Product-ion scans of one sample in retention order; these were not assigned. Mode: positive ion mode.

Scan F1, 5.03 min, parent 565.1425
325.0725 (int. 0.141) / 337.0757 (int. 0.143) / 355.0865 (int. 0.149) / 379.0755 (int. 0.340) / 391.0860 (int. 0.174) / 409.0913 (int. 0.774) / 411.0956 (int. 0.171) / 427.1020 (int. 1.000) / 428.1030 (int. 0.285) / 445.1081 (int. 0.203) / 457.1118 (int. 0.283) / 469.1080 (int. 0.162) / 475.1353 (int. 0.152) / 481.1066 (int. 0.316) / 493.1147 (int. 0.190) / 499.1162 (int. 0.372) / 500.1212 (int. 0.141) / 511.1198 (int. 0.562) / 512.1294 (int. 0.206) / 529.1367 (int. 0.564) / 530.1258 (int. 0.246) / 547.1473 (int. 0.437)

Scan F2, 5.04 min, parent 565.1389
379.0802 (int. 0.370) / 391.0851 (int. 0.231) / 393.0894 (int. 0.221) / 397.0902 (int. 0.204) / 409.0934 (int. 0.888) / 410.0975 (int. 0.230) / 411.0979 (int. 0.238) / 421.0898 (int. 0.194) / 427.1004 (int. 1.000) / 428.1017 (int. 0.232) / 445.1227 (int. 0.226) / 446.1056 (int. 0.207) / 457.1224 (int. 0.248) / 469.1063 (int. 0.219) / 475.1193 (int. 0.208) / 481.1089 (int. 0.233) / 493.1170 (int. 0.218) / 499.1275 (int. 0.450) / 511.1183 (int. 0.750) / 512.1294 (int. 0.269) / 529.1362 (int. 0.734) / 547.1497 (int. 0.429)

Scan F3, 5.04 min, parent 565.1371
379.0846 (int. 0.307) / 391.0813 (int. 0.229) / 393.0822 (int. 0.202) / 397.0898 (int. 0.192) / 409.0922 (int. 1.000) / 410.0935 (int. 0.235) / 411.1025 (int. 0.163) / 427.1036 (int. 0.945) / 428.1086 (int. 0.347) / 429.1175 (int. 0.154) / 445.1183 (int. 0.215) / 457.1129 (int. 0.176) / 469.1068 (int. 0.242) / 475.1214 (int. 0.221) / 481.1068 (int. 0.383) / 493.1083 (int. 0.246) / 499.1315 (int. 0.309) / 511.1213 (int. 0.531) / 512.1242 (int. 0.158) / 529.1320 (int. 0.486) / 530.1335 (int. 0.143) / 547.1383 (int. 0.355)

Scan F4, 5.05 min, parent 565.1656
325.0673 (int. 0.181) / 379.0854 (int. 0.333) / 391.0835 (int. 0.157) / 393.0776 (int. 0.209) / 397.0964 (int. 0.227) / 409.0882 (int. 0.830) / 410.0880 (int. 0.169) / 411.1096 (int. 0.296) / 427.1038 (int. 1.000) / 428.1035 (int. 0.272) / 429.1096 (int. 0.168) / 445.1150 (int. 0.202) / 457.1107 (int. 0.245) / 469.1115 (int. 0.164) / 481.1211 (int. 0.319) / 499.1180 (int. 0.345) / 511.1235 (int. 0.603) / 512.1276 (int. 0.208) / 529.1334 (int. 0.616) / 530.1568 (int. 0.174) / 547.1425 (int. 0.362) / 565.1685 (int. 0.171)

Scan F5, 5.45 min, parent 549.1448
291.0552 (int. 0.125) / 309.0651 (int. 0.125) / 321.0793 (int. 0.137) / 363.0880 (int. 0.213) / 364.0876 (int. 0.122) / 375.0894 (int. 0.146) / 393.0917 (int. 0.854) / 394.0984 (int. 0.103) / 411.1084 (int. 1.000) / 412.1084 (int. 0.245) / 417.0975 (int. 0.095) / 429.1109 (int. 0.112) / 441.1180 (int. 0.167) / 459.1156 (int. 0.132) / 465.1316 (int. 0.170) / 466.1210 (int. 0.125) / 477.1130 (int. 0.214) / 483.1305 (int. 0.329) / 495.1276 (int. 0.344) / 496.1326 (int. 0.141) / 513.1341 (int. 0.231) / 531.1468 (int. 0.107)

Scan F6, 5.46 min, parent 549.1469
309.0726 (int. 0.132) / 333.0782 (int. 0.134) / 339.0800 (int. 0.160) / 363.0900 (int. 0.339) / 375.0826 (int. 0.236) / 393.1011 (int. 0.741) / 394.1040 (int. 0.205) / 411.1048 (int. 1.000) / 412.1141 (int. 0.231) / 413.1015 (int. 0.100) / 429.1124 (int. 0.099) / 441.1056 (int. 0.143) / 459.1277 (int. 0.224) / 465.1140 (int. 0.360) / 477.1213 (int. 0.106) / 483.1340 (int. 0.184) / 495.1277 (int. 0.568) / 496.1198 (int. 0.094) / 513.1344 (int. 0.343) / 514.1411 (int. 0.165) / 531.1545 (int. 0.203) / 532.1516 (int. 0.104)

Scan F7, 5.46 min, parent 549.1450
177.0520 (int. 0.083) / 309.0756 (int. 0.112) / 321.0728 (int. 0.099) / 333.0870 (int. 0.100) / 339.0854 (int. 0.168) / 363.0842 (int. 0.225) / 375.0884 (int. 0.208) / 376.0856 (int. 0.103) / 393.0945 (int. 0.779) / 394.0927 (int. 0.142) / 411.1090 (int. 1.000) / 412.1034 (int. 0.305) / 417.1005 (int. 0.080) / 429.1076 (int. 0.130) / 465.1168 (int. 0.193) / 483.1115 (int. 0.111) / 495.1227 (int. 0.587) / 496.1288 (int. 0.112) / 496.2060 (int. 0.095) / 513.1360 (int. 0.206) / 514.1627 (int. 0.108) / 531.1495 (int. 0.171)

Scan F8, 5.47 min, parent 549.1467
291.0726 (int. 0.115) / 309.0747 (int. 0.174) / 333.0813 (int. 0.099) / 363.0849 (int. 0.314) / 364.1006 (int. 0.116) / 375.0894 (int. 0.173) / 376.0775 (int. 0.127) / 393.0974 (int. 0.669) / 394.0932 (int. 0.242) / 411.1053 (int. 1.000) / 412.1079 (int. 0.294) / 441.1207 (int. 0.169) / 459.1352 (int. 0.105) / 465.1147 (int. 0.243) / 466.1164 (int. 0.113) / 477.1711 (int. 0.095) / 483.1299 (int. 0.251) / 495.1299 (int. 0.512) / 496.1235 (int. 0.129) / 496.2005 (int. 0.111) / 513.1379 (int. 0.251) / 531.1501 (int. 0.120)

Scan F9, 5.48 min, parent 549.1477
291.0609 (int. 0.106) / 309.0783 (int. 0.113) / 321.0681 (int. 0.084) / 339.0869 (int. 0.147) / 363.0912 (int. 0.250) / 375.0864 (int. 0.256) / 393.0931 (int. 1.000) / 394.0949 (int. 0.235) / 411.1071 (int. 0.749) / 412.1106 (int. 0.140) / 412.1290 (int. 0.186) / 429.1014 (int. 0.160) / 441.1242 (int. 0.162) / 460.1245 (int. 0.088) / 465.1154 (int. 0.240) / 465.1693 (int. 0.128) / 477.1116 (int. 0.099) / 483.1236 (int. 0.239) / 495.1306 (int. 0.467) / 496.1232 (int. 0.241) / 513.1443 (int. 0.298) / 549.1546 (int. 0.092)

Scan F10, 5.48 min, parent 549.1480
177.0487 (int. 0.085) / 309.0775 (int. 0.138) / 339.0869 (int. 0.239) / 363.0862 (int. 0.228) / 364.0908 (int. 0.093) / 375.0838 (int. 0.314) / 393.1014 (int. 0.704) / 394.1007 (int. 0.238) / 411.1036 (int. 1.000) / 412.1105 (int. 0.245) / 417.1022 (int. 0.097) / 441.1327 (int. 0.115) / 459.1172 (int. 0.189) / 465.1242 (int. 0.340) / 477.1056 (int. 0.124) / 483.1239 (int. 0.337) / 495.1282 (int. 0.518) / 496.1116 (int. 0.194) / 497.1528 (int. 0.094) / 513.1383 (int. 0.244) / 531.1391 (int. 0.143) / 531.2010 (int. 0.104)

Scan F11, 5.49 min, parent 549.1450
177.0526 (int. 0.164) / 309.0712 (int. 0.131) / 333.0788 (int. 0.101) / 363.0831 (int. 0.301) / 375.0832 (int. 0.180) / 381.0967 (int. 0.099) / 393.0970 (int. 0.576) / 394.1018 (int. 0.369) / 411.1055 (int. 1.000) / 412.1134 (int. 0.266) / 417.0850 (int. 0.093) / 441.1330 (int. 0.150) / 447.1063 (int. 0.111) / 459.1167 (int. 0.206) / 465.1211 (int. 0.277) / 477.1080 (int. 0.114) / 483.1332 (int. 0.160) / 495.1245 (int. 0.581) / 496.1301 (int. 0.110) / 513.1393 (int. 0.302) / 514.1385 (int. 0.100) / 531.1502 (int. 0.242)

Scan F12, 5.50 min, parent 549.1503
291.0622 (int. 0.108) / 309.0871 (int. 0.164) / 339.0806 (int. 0.156) / 363.0860 (int. 0.288) / 375.0874 (int. 0.216) / 393.0955 (int. 0.711) / 394.0961 (int. 0.219) / 411.1078 (int. 1.000) / 412.1083 (int. 0.182) / 429.1085 (int. 0.142) / 441.1100 (int. 0.152) / 459.1194 (int. 0.120) / 465.1167 (int. 0.196) / 477.1131 (int. 0.170) / 483.1306 (int. 0.141) / 483.1893 (int. 0.079) / 484.1142 (int. 0.116) / 495.1215 (int. 0.667) / 496.1288 (int. 0.201) / 513.1382 (int. 0.257) / 514.1411 (int. 0.094) / 531.1426 (int. 0.162)

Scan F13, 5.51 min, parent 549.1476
177.0537 (int. 0.114) / 309.0725 (int. 0.216) / 321.0779 (int. 0.165) / 339.1008 (int. 0.194) / 363.0831 (int. 0.435) / 375.0886 (int. 0.265) / 393.0962 (int. 1.000) / 394.1025 (int. 0.445) / 395.1075 (int. 0.127) / 411.1022 (int. 0.903) / 412.1080 (int. 0.277) / 413.1115 (int. 0.126) / 441.1155 (int. 0.150) / 447.1059 (int. 0.146) / 459.1252 (int. 0.130) / 465.1151 (int. 0.337) / 466.1247 (int. 0.110) / 477.1154 (int. 0.238) / 483.1265 (int. 0.243) / 495.1291 (int. 0.688) / 496.1216 (int. 0.286) / 513.1274 (int. 0.314)

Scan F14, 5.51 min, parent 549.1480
177.0540 (int. 0.139) / 309.0777 (int. 0.153) / 321.0782 (int. 0.156) / 339.0954 (int. 0.115) / 363.0846 (int. 0.395) / 364.0910 (int. 0.110) / 375.0831 (int. 0.297) / 393.0923 (int. 1.000) / 394.0951 (int. 0.246) / 411.1025 (int. 0.956) / 412.1094 (int. 0.311) / 429.1178 (int. 0.109) / 441.1147 (int. 0.108) / 459.1292 (int. 0.273) / 465.1174 (int. 0.469) / 483.1284 (int. 0.187) / 495.1228 (int. 0.567) / 496.1336 (int. 0.228) / 513.1284 (int. 0.399) / 514.1334 (int. 0.152) / 531.1478 (int. 0.162) / 532.1448 (int. 0.124)

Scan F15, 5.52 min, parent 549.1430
177.0553 (int. 0.151) / 291.0638 (int. 0.115) / 309.0753 (int. 0.187) / 333.0814 (int. 0.107) / 339.0903 (int. 0.194) / 363.0832 (int. 0.333) / 363.1505 (int. 0.099) / 375.0854 (int. 0.284) / 393.0950 (int. 0.559) / 394.1045 (int. 0.196) / 395.0961 (int. 0.089) / 411.1073 (int. 1.000) / 412.1051 (int. 0.209) / 417.1066 (int. 0.110) / 441.1612 (int. 0.095) / 465.1146 (int. 0.255) / 477.1138 (int. 0.121) / 483.1158 (int. 0.177) / 495.1222 (int. 0.520) / 496.1332 (int. 0.163) / 513.1468 (int. 0.371) / 531.1375 (int. 0.109)

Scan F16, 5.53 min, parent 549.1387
177.0578 (int. 0.216) / 309.0681 (int. 0.174) / 321.0747 (int. 0.100) / 339.0818 (int. 0.137) / 363.0809 (int. 0.284) / 364.0924 (int. 0.145) / 375.0854 (int. 0.235) / 393.0971 (int. 0.806) / 394.0951 (int. 0.178) / 411.1074 (int. 1.000) / 412.1057 (int. 0.238) / 429.0977 (int. 0.113) / 441.1160 (int. 0.102) / 459.1111 (int. 0.125) / 465.1186 (int. 0.232) / 477.1151 (int. 0.129) / 483.1237 (int. 0.299) / 495.1263 (int. 0.469) / 496.1226 (int. 0.119) / 513.1323 (int. 0.385) / 514.1280 (int. 0.120) / 531.1456 (int. 0.126)

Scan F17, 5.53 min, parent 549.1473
177.0537 (int. 0.175) / 309.0695 (int. 0.159) / 339.0851 (int. 0.095) / 363.0797 (int. 0.337) / 364.0778 (int. 0.109) / 375.0811 (int. 0.315) / 393.0972 (int. 0.708) / 394.1015 (int. 0.226) / 411.1038 (int. 1.000) / 412.1085 (int. 0.262) / 459.1196 (int. 0.120) / 465.1157 (int. 0.297) / 466.1206 (int. 0.121) / 477.1145 (int. 0.131) / 483.1258 (int. 0.183) / 495.1295 (int. 0.575) / 496.1261 (int. 0.159) / 496.1864 (int. 0.121) / 513.1356 (int. 0.344) / 514.1329 (int. 0.116) / 515.1364 (int. 0.095) / 531.1422 (int. 0.233)

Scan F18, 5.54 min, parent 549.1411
177.0490 (int. 0.165) / 291.0636 (int. 0.093) / 309.0771 (int. 0.159) / 339.0775 (int. 0.134) / 363.0846 (int. 0.266) / 375.0853 (int. 0.294) / 393.0932 (int. 0.640) / 394.0974 (int. 0.227) / 411.1056 (int. 1.000) / 412.1089 (int. 0.239) / 423.1322 (int. 0.087) / 429.1317 (int. 0.087) / 459.1427 (int. 0.134) / 465.1118 (int. 0.305) / 477.1165 (int. 0.106) / 483.1217 (int. 0.267) / 495.1283 (int. 0.574) / 496.1307 (int. 0.161) / 513.1407 (int. 0.234) / 531.1447 (int. 0.184) / 532.1502 (int. 0.088) / 549.1332 (int. 0.112)

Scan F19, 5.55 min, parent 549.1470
177.0536 (int. 0.156) / 309.0757 (int. 0.201) / 321.0697 (int. 0.140) / 339.0942 (int. 0.122) / 363.0870 (int. 0.462) / 375.0845 (int. 0.237) / 393.0974 (int. 0.716) / 394.0976 (int. 0.228) / 411.1075 (int. 1.000) / 412.1102 (int. 0.322) / 429.0894 (int. 0.115) / 441.1163 (int. 0.133) / 447.1081 (int. 0.117) / 459.1206 (int. 0.198) / 465.1241 (int. 0.301) / 477.1246 (int. 0.168) / 483.1283 (int. 0.231) / 495.1260 (int. 0.524) / 496.1294 (int. 0.191) / 513.1326 (int. 0.312) / 514.1293 (int. 0.122) / 531.1477 (int. 0.145)

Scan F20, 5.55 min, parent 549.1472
177.0588 (int. 0.195) / 291.0630 (int. 0.137) / 309.0827 (int. 0.192) / 321.0739 (int. 0.124) / 339.0936 (int. 0.119) / 363.0920 (int. 0.293) / 375.0877 (int. 0.289) / 393.0959 (int. 0.925) / 394.1032 (int. 0.182) / 411.1093 (int. 1.000) / 412.1113 (int. 0.386) / 417.0963 (int. 0.147) / 441.1215 (int. 0.154) / 459.1218 (int. 0.175) / 465.1237 (int. 0.398) / 477.1113 (int. 0.212) / 483.1325 (int. 0.312) / 495.1270 (int. 0.620) / 496.1357 (int. 0.258) / 513.1403 (int. 0.394) / 514.1340 (int. 0.214) / 531.1594 (int. 0.136)

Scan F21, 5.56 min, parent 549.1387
177.0540 (int. 0.148) / 309.0719 (int. 0.193) / 321.0841 (int. 0.118) / 339.0821 (int. 0.116) / 363.0800 (int. 0.294) / 364.0819 (int. 0.093) / 375.0831 (int. 0.260) / 393.0945 (int. 0.853) / 394.1006 (int. 0.234) / 411.1057 (int. 1.000) / 412.1149 (int. 0.259) / 413.1075 (int. 0.101) / 429.1274 (int. 0.144) / 459.1075 (int. 0.127) / 465.1165 (int. 0.299) / 477.1093 (int. 0.099) / 483.1322 (int. 0.144) / 495.1279 (int. 0.478) / 496.1259 (int. 0.146) / 513.1412 (int. 0.260) / 514.1475 (int. 0.097) / 531.1558 (int. 0.142)

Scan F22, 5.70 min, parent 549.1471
309.0739 (int. 0.187) / 333.0782 (int. 0.086) / 339.0879 (int. 0.114) / 363.0843 (int. 0.341) / 364.0824 (int. 0.107) / 375.0843 (int. 0.314) / 393.0975 (int. 0.875) / 394.1046 (int. 0.232) / 411.1061 (int. 1.000) / 412.1116 (int. 0.380) / 417.1120 (int. 0.095) / 459.1248 (int. 0.132) / 465.1172 (int. 0.298) / 466.1207 (int. 0.123) / 477.1189 (int. 0.092) / 483.1260 (int. 0.197) / 495.1340 (int. 0.644) / 496.1259 (int. 0.135) / 513.1378 (int. 0.284) / 514.1482 (int. 0.102) / 531.1424 (int. 0.107) / 531.2188 (int. 0.083)

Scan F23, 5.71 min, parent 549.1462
291.0669 (int. 0.102) / 309.0760 (int. 0.148) / 339.0912 (int. 0.106) / 363.0865 (int. 0.261) / 375.0857 (int. 0.223) / 393.0959 (int. 0.729) / 394.0975 (int. 0.215) / 411.1065 (int. 1.000) / 412.1109 (int. 0.230) / 429.1110 (int. 0.108) / 441.1206 (int. 0.145) / 459.1143 (int. 0.169) / 465.1147 (int. 0.310) / 477.1245 (int. 0.115) / 483.1228 (int. 0.221) / 483.1982 (int. 0.086) / 495.1275 (int. 0.600) / 496.1317 (int. 0.193) / 513.1317 (int. 0.276) / 513.2047 (int. 0.087) / 514.1314 (int. 0.081) / 531.1429 (int. 0.147)

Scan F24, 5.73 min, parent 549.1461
309.0762 (int. 0.158) / 339.0853 (int. 0.123) / 363.0872 (int. 0.279) / 364.0889 (int. 0.087) / 375.0863 (int. 0.179) / 393.0948 (int. 0.733) / 394.0976 (int. 0.206) / 411.1064 (int. 1.000) / 412.1108 (int. 0.310) / 417.0930 (int. 0.104) / 429.1055 (int. 0.104) / 441.1126 (int. 0.108) / 459.1329 (int. 0.078) / 465.1131 (int. 0.284) / 466.1223 (int. 0.085) / 477.1189 (int. 0.086) / 483.1296 (int. 0.171) / 495.1285 (int. 0.393) / 496.1309 (int. 0.208) / 513.1346 (int. 0.280) / 514.1368 (int. 0.089) / 531.1506 (int. 0.114)

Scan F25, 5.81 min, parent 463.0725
85.0280 (int. 0.109) / 127.0346 (int. 0.054) / 145.0552 (int. 0.078) / 283.2071 (int. 0.045) / 287.0530 (int. 0.622) / 288.0515 (int. 0.095) / 301.0294 (int. 0.072) / 303.0504 (int. 1.000) / 304.0524 (int. 0.152) / 341.0959 (int. 0.053)

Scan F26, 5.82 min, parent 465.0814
85.0269 (int. 0.121) / 97.0260 (int. 0.044) / 127.0429 (int. 0.064) / 145.0512 (int. 0.082) / 287.0575 (int. 0.304) / 288.0610 (int. 0.053) / 301.0375 (int. 0.039) / 302.0291 (int. 0.039) / 303.0486 (int. 1.000) / 304.0548 (int. 0.269) / 305.0536 (int. 0.053)

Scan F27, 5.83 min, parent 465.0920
81.0302 (int. 0.025) / 85.0272 (int. 0.156) / 87.0413 (int. 0.027) / 99.0404 (int. 0.024) / 127.0405 (int. 0.052) / 145.0504 (int. 0.049) / 163.0398 (int. 0.027) / 287.0533 (int. 0.211) / 288.0562 (int. 0.043) / 289.0605 (int. 0.026) / 303.0476 (int. 1.000) / 304.0535 (int. 0.118) / 305.0536 (int. 0.029) / 305.0898 (int. 0.025)

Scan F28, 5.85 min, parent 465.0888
69.0325 (int. 0.027) / 73.0223 (int. 0.019) / 81.0340 (int. 0.024) / 85.0280 (int. 0.141) / 87.0490 (int. 0.022) / 91.0368 (int. 0.030) / 97.0287 (int. 0.030) / 99.0419 (int. 0.027) / 117.0660 (int. 0.023) / 127.0390 (int. 0.043) / 145.0510 (int. 0.022) / 201.1600 (int. 0.020) / 287.0522 (int. 0.122) / 288.0678 (int. 0.027) / 301.0383 (int. 0.018) / 303.0471 (int. 1.000) / 303.1852 (int. 0.026) / 304.0529 (int. 0.197) / 385.2179 (int. 0.020)

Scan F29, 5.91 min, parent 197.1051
67.0553 (int. 0.096) / 77.0359 (int. 0.116) / 79.0554 (int. 0.121) / 81.0693 (int. 0.140) / 91.0540 (int. 0.385) / 92.0556 (int. 0.097) / 93.0707 (int. 0.250) / 95.0492 (int. 0.078) / 95.0849 (int. 0.078) / 105.0698 (int. 0.469) / 107.0845 (int. 0.667) / 108.0896 (int. 0.062) / 109.0974 (int. 0.105) / 115.0545 (int. 0.062) / 118.0757 (int. 0.081) / 119.0822 (int. 0.186) / 121.0628 (int. 0.108) / 131.0838 (int. 0.074) / 133.1017 (int. 1.000) / 135.1172 (int. 0.193) / 161.0955 (int. 0.299) / 179.1043 (int. 0.379)

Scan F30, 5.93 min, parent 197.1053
67.0525 (int. 0.119) / 79.0521 (int. 0.151) / 81.0695 (int. 0.113) / 91.0539 (int. 0.410) / 92.0561 (int. 0.094) / 93.0711 (int. 0.321) / 95.0499 (int. 0.131) / 105.0691 (int. 0.701) / 107.0848 (int. 0.587) / 109.0619 (int. 0.097) / 109.1002 (int. 0.077) / 117.0677 (int. 0.072) / 119.0855 (int. 0.188) / 121.0655 (int. 0.096) / 123.0417 (int. 0.092) / 123.1137 (int. 0.145) / 133.1007 (int. 1.000) / 134.1027 (int. 0.088) / 135.1137 (int. 0.182) / 137.1004 (int. 0.088) / 161.0991 (int. 0.148) / 179.1074 (int. 0.224)

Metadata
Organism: Eremophila sargentii
Acquired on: micrOTOF-Q II
Study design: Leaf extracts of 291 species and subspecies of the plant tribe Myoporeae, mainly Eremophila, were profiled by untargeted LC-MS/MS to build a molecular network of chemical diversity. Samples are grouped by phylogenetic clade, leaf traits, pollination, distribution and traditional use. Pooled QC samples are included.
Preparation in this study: Leaf material extracted (weight normalised), 50% acetonitrile extract, LC-MS/MS on micrOTOF-Q II, used for feature-based molecular networking.
Setting: eremean
Phylogenetic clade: h14
Material: leaf extract
Study: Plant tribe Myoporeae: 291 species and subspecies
